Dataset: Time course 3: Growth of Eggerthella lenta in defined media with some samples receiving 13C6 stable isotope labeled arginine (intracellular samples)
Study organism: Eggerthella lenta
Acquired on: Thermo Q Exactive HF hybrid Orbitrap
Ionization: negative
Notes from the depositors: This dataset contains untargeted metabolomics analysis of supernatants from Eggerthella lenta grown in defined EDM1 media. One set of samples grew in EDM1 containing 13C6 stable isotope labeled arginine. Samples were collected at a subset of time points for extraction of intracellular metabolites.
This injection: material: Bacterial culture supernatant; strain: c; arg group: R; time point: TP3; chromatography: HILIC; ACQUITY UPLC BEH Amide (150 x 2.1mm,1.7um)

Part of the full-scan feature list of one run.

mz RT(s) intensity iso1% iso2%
294.8311 485 3.5e4 32 -
408.8235 485 2.5e4 - -
100.9384 485 1.5e4 - -
116.0374 485 1.2e4 - -
217.8657 485 1.2e4 - -
240.9111 485 1.1e4 - -
115.8969 486 6.3e4 - -
144.9311 486 1.8e4 - -
159.8869 486 1.4e4 - -
214.8799 487 3.1e4 - -
153.8686 487 2.6e4 - -
169.8339 487 2.3e4 - -
325.8625 487 2.1e4 - -
167.8367 487 2.0e4 - -
219.8456 487 1.4e4 - -
61.9875 487 1.4e4 - -
187.8611 488 1.8e4 - -
160.8422 488 1.2e4 - -
194.8558 488 1.2e4 - -
112.9633 488 2.0e4 - -
226.9094 488 1.7e4 - -
171.8314 488 1.2e4 - -
147.0001 489 1.8e4 - -
332.8697 489 1.4e4 - -
170.8333 489 1.2e4 - -
96.9697 490 1.0e5 - -
273.8912 490 7.4e4 - -
91.0003 490 2.3e4 - -
232.9448 490 1.6e4 - -
242.8732 490 1.5e4 - -
113.9263 491 1.7e5 - -
221.9030 491 3.0e4 - -
267.9530 491 2.6e4 - -
184.8899 491 1.8e4 - -
463.0541 491 1.3e4 - -
302.0214 492 1.6e5 - -
155.9759 492 1.6e5 - -
129.9363 492 1.6e5 - -
327.0789 492 1.3e5 17 -
102.0197 492 1.2e5 - -
173.9863 492 1.1e5 - -
185.9474 492 1.1e5 - -
304.9847 492 9.9e4 - -
176.0096 492 9.0e4 - -
291.0294 492 8.7e4 - -
257.9689 492 8.2e4 14 -
409.0793 492 7.8e4 - -
72.0091 492 7.3e4 - -
105.0193 492 6.2e4 - -
142.9439 492 5.8e4 - -
395.0662 492 5.2e4 - -
189.9404 492 5.2e4 - -
201.9732 492 5.1e4 - -
262.9734 492 5.1e4 - -
378.0374 492 5.0e4 - -
478.0749 492 5.0e4 - -
240.0208 492 4.8e4 - -
256.9848 492 4.6e4 - -
322.0133 492 4.0e4 - -
390.8706 492 3.8e4 34 -
190.8885 492 3.5e4 - -
207.9470 492 3.3e4 - -
325.9975 492 3.2e4 - -
291.9364 492 3.0e4 - -
296.9617 492 2.7e4 - -
188.8877 492 2.6e4 - -
149.0456 492 2.5e4 - -
292.0165 492 2.5e4 - -
431.0612 492 2.4e4 - -
147.0299 492 2.4e4 - -
173.0932 492 2.3e4 - -
359.0164 492 2.3e4 - -
145.0506 492 2.3e4 - -
202.0126 492 2.2e4 - -
325.9566 492 2.2e4 - -
272.9951 492 2.2e4 - -
85.9466 492 2.1e4 - -
293.1763 492 2.1e4 - -
156.9837 492 2.0e4 - -
329.0034 492 1.9e4 - -
98.9544 492 1.8e4 - -
234.9659 492 1.6e4 - -
178.0178 492 1.5e4 - -
288.9366 492 1.5e4 - -
123.0088 492 1.4e4 - -
215.9496 492 1.4e4 - -
215.9811 492 1.3e4 - -
499.0487 492 1.3e4 - -
245.9208 492 1.3e4 - -
189.8891 492 1.1e4 - -
96.9697 493 1.6e5 - -
130.0509 493 1.4e5 - -
138.9706 493 1.3e5 - -
254.0260 493 1.3e5 10 -
186.9340 493 1.2e5 - -
68.9958 493 8.3e4 - -
157.9312 493 7.5e4 - -
405.0217 493 6.9e4 - -
238.0100 493 6.5e4 - -
203.9368 493 6.4e4 - -
327.0055 493 5.6e4 - -
249.9422 493 4.9e4 - -
143.9521 493 4.4e4 - -
178.0067 493 3.9e4 - -
119.0479 493 3.9e4 - -
326.9666 493 3.2e4 - -
198.9792 493 3.0e4 - -
304.0529 493 2.2e4 - -
285.9376 493 2.2e4 - -
407.0224 493 2.1e4 - -
158.9391 493 2.0e4 - -
480.0756 493 1.9e4 - -
422.0122 493 1.9e4 - -
305.9976 493 1.8e4 - -
214.0389 493 1.8e4 - -
84.9387 493 1.5e4 - -
473.0094 493 1.5e4 - -
175.0726 493 1.4e4 - -
212.9894 493 1.2e4 - -
216.0281 493 2.5e4 - -
247.9902 493 2.0e4 - -
271.0162 493 1.8e4 - -
212.0179 493 1.5e4 - -
165.0192 493 1.5e4 - -
393.9439 493 1.5e4 - -
192.8904 493 1.4e4 - -
115.9445 494 4.7e4 - -
263.9816 494 3.9e4 - -
100.9530 494 3.1e4 - -
100.9358 494 2.8e4 - -
116.9527 494 2.7e4 - -
204.9322 494 2.0e4 - -
358.0087 494 1.9e4 - -
425.9958 494 1.2e4 - -
299.9192 495 7.6e4 - -
171.9470 495 3.9e4 - -
285.9633 495 3.4e4 - -
140.9861 495 3.3e4 - -
265.9818 495 2.6e4 - -
115.9252 495 2.3e4 - -
312.9562 495 2.1e4 - -
390.0013 495 1.5e4 - -
427.0031 495 1.5e4 - -
219.9762 495 1.4e4 - -
237.8713 495 1.4e4 - -
273.8912 495 8.4e4 - -
316.9095 495 4.2e4 - -
115.8989 495 4.0e4 - -
331.9690 495 3.2e4 - -
240.8710 495 2.2e4 - -
159.9392 495 2.0e4 - -
234.8724 495 1.8e4 - -
165.0226 495 1.6e4 - -
380.9436 495 1.2e4 - -
177.9032 496 9.9e4 - -
294.8311 496 2.2e4 - -
224.9086 496 2.1e4 - -
353.9510 496 1.9e4 - -
274.8912 496 1.8e4 - -
122.9756 496 1.2e4 - -
223.9087 497 8.8e4 - -
159.0776 497 2.5e4 - -
115.9159 497 2.0e4 - -
144.9544 497 2.0e4 - -
146.9998 499 2.7e4 - -
238.8702 499 1.6e4 - -
155.8657 499 1.4e4 - -
239.8715 499 1.2e4 - -
136.8917 500 8.3e4 - -
197.9632 500 6.9e4 - -
219.9552 500 4.7e4 - -
173.0932 500 2.7e4 - -
116.9063 500 2.4e4 - -
144.8926 500 2.0e4 - -
221.9556 500 1.8e4 - -
113.0084 500 1.7e4 - -
252.9037 500 1.4e4 - -
146.9324 500 2.6e4 - -
148.9702 500 2.5e4 - -
146.9693 500 2.4e4 - -
245.1144 501 1.6e4 - -
129.9758 502 1.7e5 - -
161.9137 502 3.9e4 - -
349.8676 502 1.9e4 - -
343.8937 502 1.2e4 - -
387.1147 503 4.3e4 - -
404.1048 503 2.4e4 - -
239.9032 503 2.0e4 - -
455.1024 503 1.3e4 - -
142.9818 503 1.3e4 - -
312.8363 503 1.9e4 - -
172.8304 503 1.6e4 - -
191.9322 503 1.4e4 - -
333.9385 503 1.1e4 - -
163.8974 504 8.8e4 - -
90.9871 504 4.6e4 - -
165.8945 504 2.9e4 - -
315.8335 504 2.3e4 - -
160.8420 504 2.3e4 - -
367.9069 504 2.1e4 - -
